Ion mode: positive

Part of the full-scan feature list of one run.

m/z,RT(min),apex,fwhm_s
227.015,1.50,5.2e1,5
405.965,1.50,4.9e1,3
244.985,1.50,2.7e1,4
123.011,1.50,1.9e1,4
115.042,1.50,1.7e1,10
440.962,1.51,6.7e1,3
451.964,1.51,3.5e1,4
365.095,1.51,1.8e1,8
245.068,1.51,1.5e1,5
111.014,1.51,7.5e1,6
157.015,1.51,6.2e1,6
230.985,1.51,5.9e1,3
215.012,1.51,3.8e1,4
230.989,1.52,6.4e1,7
147.034,1.52,5.1e1,4
189.122,1.52,3.5e1,4
187.107,1.52,3.4e1,4
588.020,1.52,2.2e1,6
263.007,1.52,1.7e1,4
406.126,1.54,4.1e1,4
415.082,1.54,1.6e1,4
364.025,1.54,1.5e1,4
229.152,1.56,6.8e1,5
201.952,1.56,2.3e1,5
189.042,1.59,1.6e1,6
383.054,1.59,1.4e1,5
277.027,1.62,4.5e1,5
396.018,1.62,1.7e1,4
211.958,1.62,2.1e1,8
256.122,1.63,2.8e1,9
381.060,1.64,7.0e1,3
211.965,1.64,2.4e1,4
158.963,1.68,4.4e1,19
165.056,1.68,3.7e1,7
170.079,1.68,1.8e1,5
128.955,1.71,2.7e1,9
330.051,1.71,1.5e1,4
381.057,1.73,4.0e1,4
141.962,1.76,5.5e1,18
143.960,1.78,1.5e1,3
337.081,1.80,2.6e1,3
514.093,1.81,8.1e1,4
323.071,1.81,7.2e1,4
385.075,1.81,3.4e1,2
556.100,1.81,3.1e1,4
278.559,1.81,3.0e1,3
148.060,1.81,2.8e1,10
313.563,1.81,2.1e1,4
542.029,1.83,7.8e1,3
245.069,1.83,7.4e1,3
543.026,1.83,3.4e1,4
115.045,1.83,1.7e1,5
417.002,1.84,6.0e1,3
114.044,1.84,2.3e1,4
205.116,1.86,3.8e1,4
119.056,1.87,4.8e1,5
289.963,1.88,7.5e1,5
308.075,1.88,6.5e1,4
219.130,1.88,4.8e1,6
304.143,1.88,3.3e1,4
213.979,1.88,3.0e1,5
137.087,1.88,2.8e1,6
471.029,1.88,2.4e1,3
148.057,1.88,2.3e1,4
538.102,1.88,1.8e1,4
290.973,1.89,3.8e1,4
615.132,1.89,3.1e1,5
814.214,1.89,2.4e1,4
213.121,1.89,1.9e1,6
241.149,1.89,6.5e1,12
152.058,1.89,5.3e1,4
260.153,1.90,6.3e1,9
170.045,1.91,5.9e1,4
189.122,1.92,4.3e1,4
142.055,1.92,2.4e1,4
128.955,1.93,2.7e1,3
169.012,1.94,5.8e1,5
121.068,1.94,2.0e1,4
260.160,1.96,5.5e1,6
633.128,1.97,3.7e1,2
914.222,1.97,3.4e1,3
269.709,1.98,3.6e1,4
916.237,1.99,4.6e1,3
219.133,2.00,5.1e1,3
130.971,2.00,2.9e1,11
233.144,2.01,4.9e1,4
252.101,2.01,1.5e1,4
116.074,2.04,5.1e1,5
258.141,2.04,4.5e1,6
137.051,2.05,3.1e1,3
193.122,2.05,1.8e1,5
141.964,2.08,4.2e1,8
326.169,2.09,2.5e1,3
114.978,2.10,1.6e1,4
158.965,2.11,5.0e1,15
241.151,2.12,3.4e1,6
215.135,2.13,1.6e1,2
111.026,2.13,1.5e1,6
422.092,2.14,3.8e1,3
136.065,2.14,1.9e1,5
307.068,2.14,1.8e1,3
128.959,2.15,2.7e1,5
478.085,2.16,4.7e1,4
203.137,2.16,3.7e1,3
141.964,2.17,4.7e1,4
141.962,2.18,4.6e1,27
128.954,2.19,3.4e1,5
481.080,2.19,3.0e1,5
221.091,2.19,2.6e1,3
186.953,2.21,1.6e1,5
268.096,2.22,6.9e1,4
299.073,2.22,2.1e1,3
306.154,2.24,2.0e1,4
206.105,2.26,1.5e1,3
203.135,2.27,7.5e1,4
358.194,2.27,4.8e1,4
151.100,2.27,4.2e1,3
296.117,2.27,3.2e1,4
335.120,2.27,7.5e1,5
160.076,2.27,3.4e1,3
193.094,2.28,1.6e1,4
538.092,2.29,8.1e1,4
113.970,2.29,4.8e1,12
538.101,2.30,6.8e1,4
189.123,2.32,7.5e1,3
286.128,2.32,3.3e1,4
283.121,2.33,6.1e1,3
186.957,2.33,1.9e1,6
314.172,2.36,3.1e1,4
271.071,2.37,2.2e1,3
179.051,2.38,4.8e1,5
293.108,2.38,1.8e1,5
275.100,2.38,1.8e1,9
321.084,2.41,7.6e1,4
328.186,2.42,7.1e1,5
305.110,2.42,6.9e1,4
121.090,2.42,3.6e1,3
535.101,2.42,2.3e1,4
158.005,2.43,2.9e1,26
111.023,2.44,1.5e1,9
130.971,2.45,4.4e1,22
432.210,2.46,1.7e1,4
288.180,2.49,4.2e1,4
116.076,2.49,5.8e1,3
574.048,2.49,1.7e1,4
452.142,2.55,6.2e1,4
103.061,2.55,4.5e1,3
452.151,2.55,6.3e1,5
565.120,2.56,2.7e1,3
331.185,2.56,1.9e1,3
746.318,2.56,1.6e1,4
195.120,2.58,3.9e1,2
398.129,2.58,2.6e1,3
380.135,2.58,2.6e1,3
338.094,2.59,7.7e1,6
344.069,2.59,6.8e1,3
745.325,2.59,4.2e1,3
113.969,2.60,5.4e1,88
348.158,2.60,2.6e1,4
221.072,2.60,1.5e1,4
290.163,2.62,1.6e1,4
215.137,2.63,2.0e1,4
102.019,2.64,1.5e1,3
369.987,2.65,6.8e1,3
155.035,2.65,5.1e1,3
157.138,2.65,2.0e1,5
249.122,2.66,6.2e1,2
217.104,2.66,3.3e1,2
483.161,2.66,3.3e1,2
433.171,2.67,3.1e1,4
186.955,2.68,1.9e1,17
242.096,2.70,4.2e1,3
308.080,2.71,7.8e1,5
128.957,2.71,3.6e1,17
173.130,2.72,5.5e1,3
290.164,2.72,4.6e1,3
132.104,2.72,2.2e1,4
251.060,2.73,3.6e1,3
111.024,2.73,1.7e1,22
251.064,2.74,5.2e1,3
130.971,2.74,4.6e1,16
201.121,2.74,2.5e1,4
171.032,2.76,3.0e1,4
343.180,2.77,1.8e1,3
243.129,2.78,4.6e1,4
242.148,2.78,3.7e1,5
145.941,2.79,1.7e1,5
130.969,2.80,4.8e1,4
141.963,2.82,4.4e1,17
130.012,2.83,1.6e1,7
132.106,2.85,4.4e1,3
145.936,2.88,1.6e1,6
130.971,2.88,5.5e1,46
231.164,2.89,8.2e1,4
363.147,2.90,6.5e1,3
102.019,2.90,1.9e1,10
128.953,2.91,3.6e1,3
247.124,2.92,4.7e1,3
314.168,2.93,4.4e1,3
186.959,2.93,2.1e1,7
335.101,2.93,7.5e1,4
213.157,2.94,1.8e1,5
430.172,2.95,4.9e1,2
111.027,2.95,1.9e1,8
512.053,2.96,2.7e1,3
451.112,2.96,2.2e1,3
358.185,2.99,1.9e1,5
130.011,3.00,1.6e1,11
130.973,3.01,4.7e1,6
128.956,3.01,3.7e1,13
186.955,3.01,2.4e1,4
158.005,3.02,3.4e1,8
141.960,3.06,3.2e1,4
128.960,3.07,3.3e1,6
116.074,3.07,1.8e1,5
230.150,3.09,2.3e1,5
272.110,3.09,1.5e1,3
141.965,3.10,4.3e1,6
379.121,3.11,2.0e1,3
265.147,3.12,5.7e1,2
116.076,3.17,1.6e1,3
146.064,3.19,4.9e1,3
303.135,3.20,2.1e1,5
141.962,3.20,3.6e1,4
207.063,3.22,5.5e1,2
335.062,3.22,2.3e1,4
309.143,3.22,1.6e1,4
267.129,3.23,7.9e1,2
743.150,3.24,3.7e1,6
237.117,3.25,7.9e1,2
302.116,3.25,6.4e1,3
396.047,3.25,1.7e1,3
115.081,3.26,2.2e1,3
141.966,3.26,4.2e1,4
323.112,3.26,1.6e1,4
158.005,3.30,3.7e1,13
102.023,3.30,1.8e1,4
277.108,3.32,4.5e1,3
513.025,3.32,2.6e1,3
141.961,3.32,4.1e1,4
781.369,3.35,5.0e1,2
573.211,3.35,3.6e1,3
757.160,3.35,3.5e1,3
191.143,3.35,2.9e1,3
259.104,3.35,1.6e1,7
128.957,3.36,4.3e1,22
500.027,3.37,2.9e1,3
459.165,3.37,2.1e1,3
464.158,3.37,6.1e1,4
581.111,3.37,4.7e1,4
145.084,3.37,2.4e1,5
469.107,3.38,3.8e1,3
743.144,3.38,1.9e1,5
600.120,3.40,2.4e1,4
433.209,3.41,2.3e1,5
551.884,3.42,3.4e1,3
186.956,3.42,2.5e1,4
236.087,3.42,1.9e1,4
444.193,3.43,2.4e1,2
581.103,3.43,1.9e1,6
449.149,3.44,3.3e1,3
787.182,3.47,6.2e1,2
316.207,3.48,5.6e1,3
102.020,3.49,1.6e1,2
111.026,3.51,2.4e1,10
141.964,3.53,3.6e1,16
263.133,3.53,2.0e1,3
127.081,3.55,5.8e1,2
363.089,3.55,5.7e1,2
117.095,3.55,4.9e1,3
233.981,3.55,1.8e1,4
635.032,3.59,4.8e1,3
607.558,3.60,6.7e1,3
634.013,3.60,5.1e1,3
683.030,3.60,2.1e1,2
603.096,3.61,6.5e1,3
1185.156,3.61,2.6e1,3
338.532,3.61,1.8e1,5
102.021,3.63,1.5e1,6
479.147,3.64,2.6e1,4
186.961,3.64,2.4e1,6
295.156,3.65,6.1e1,3
565.128,3.65,2.7e1,4
128.956,3.66,3.9e1,13
212.159,3.67,5.9e1,3
147.119,3.68,1.8e1,3
130.014,3.69,1.4e1,7
147.043,3.70,3.4e1,3
111.023,3.70,1.8e1,4
402.143,3.70,4.1e1,5
263.137,3.70,3.6e1,5
102.018,3.72,1.5e1,4
727.172,3.74,3.6e1,3
158.005,3.75,3.9e1,15
111.026,3.76,2.3e1,4
141.967,3.77,2.9e1,5
586.222,3.78,2.5e1,2
1185.161,3.79,4.4e1,6
609.067,3.79,4.1e1,6
1797.189,3.79,3.0e1,5
682.027,3.79,1.7e1,3
423.156,3.80,7.7e1,3
406.142,3.80,4.8e1,5
1740.251,3.80,3.5e1,3
1775.264,3.80,2.3e1,3
597.109,3.81,7.9e1,7
1739.279,3.81,3.6e1,4
318.192,3.81,3.2e1,3
607.561,3.81,6.9e1,6
681.032,3.81,5.0e1,4
604.088,3.81,3.5e1,4
1186.180,3.81,2.2e1,5
610.059,3.81,1.6e1,5
680.017,3.82,5.9e1,7
1774.254,3.83,1.6e1,3
608.569,3.84,6.1e1,6
1218.145,3.84,2.9e1,5
609.564,3.85,2.5e1,5
593.092,3.85,1.6e1,5
1186.152,3.86,2.1e1,4
1193.183,3.86,2.0e1,4
1183.163,3.86,5.5e1,3
600.076,3.86,5.0e1,4
302.198,3.86,4.3e1,2
1201.118,3.86,1.6e1,6
1727.279,3.87,3.4e1,2
288.180,3.87,2.3e1,3
1779.220,3.87,2.1e1,3
640.238,3.89,2.1e1,2
186.954,3.89,1.6e1,9
479.125,3.91,2.6e1,2
773.161,3.91,2.0e1,4
1276.112,3.92,6.4e1,5
1245.158,3.92,4.8e1,3
333.035,3.92,2.3e1,5
627.112,3.93,6.0e1,4
667.044,3.93,5.0e1,4
447.068,3.94,5.4e1,4
666.041,3.94,5.3e1,4
545.010,3.94,3.5e1,5
787.156,3.96,7.7e1,2
640.237,3.97,7.4e1,3
128.957,3.97,3.1e1,10
729.178,3.97,2.2e1,4
365.127,3.97,5.0e1,3
130.972,3.97,4.1e1,9
291.167,3.98,6.5e1,4
158.003,3.98,3.2e1,12
111.025,3.98,2.0e1,6
580.290,3.99,1.6e1,3
597.133,4.00,2.8e1,5
580.105,4.01,1.9e1,4
207.136,4.02,4.6e1,2
102.020,4.03,2.1e1,6
619.030,4.04,5.8e1,3
592.075,4.05,7.7e1,2
589.086,4.05,2.6e1,5
568.470,4.06,7.5e1,3
1746.202,4.06,6.4e1,3
618.018,4.06,6.4e1,3
1153.171,4.06,5.6e1,3
665.040,4.06,5.0e1,4
664.025,4.06,4.1e1,6
566.347,4.07,7.1e1,3
565.682,4.07,6.6e1,3
1152.183,4.07,4.4e1,4
1521.157,4.08,6.0e1,3
603.073,4.08,3.5e1,11
927.107,4.08,2.4e1,4
433.999,4.08,7.3e1,4
1294.085,4.08,6.4e1,3
304.152,4.08,5.0e1,4
958.058,4.08,4.7e1,3
1069.021,4.08,3.8e1,2
475.240,4.08,3.4e1,3
481.950,4.08,1.9e1,4
596.122,4.09,5.6e1,5
582.113,4.10,2.1e1,4
610.227,4.11,6.7e1,3
1067.085,4.11,3.5e1,3
640.230,4.11,2.7e1,6
1066.088,4.12,2.7e1,4
465.085,4.13,3.2e1,4
826.061,4.14,1.7e1,3
159.107,4.14,3.8e1,4
665.033,4.14,2.5e1,6
771.135,4.15,5.9e1,5
805.127,4.15,5.6e1,3
806.113,4.15,2.5e1,3
1391.120,4.15,2.5e1,2
1693.307,4.16,7.2e1,3
1182.124,4.16,7.2e1,4
592.070,4.16,5.7e1,3
1695.295,4.16,4.7e1,2
1153.185,4.16,4.1e1,4
1185.121,4.16,3.5e1,3
1747.228,4.16,3.4e1,4
1131.226,4.16,3.3e1,4
1152.192,4.16,3.0e1,4
659.063,4.16,1.7e1,5
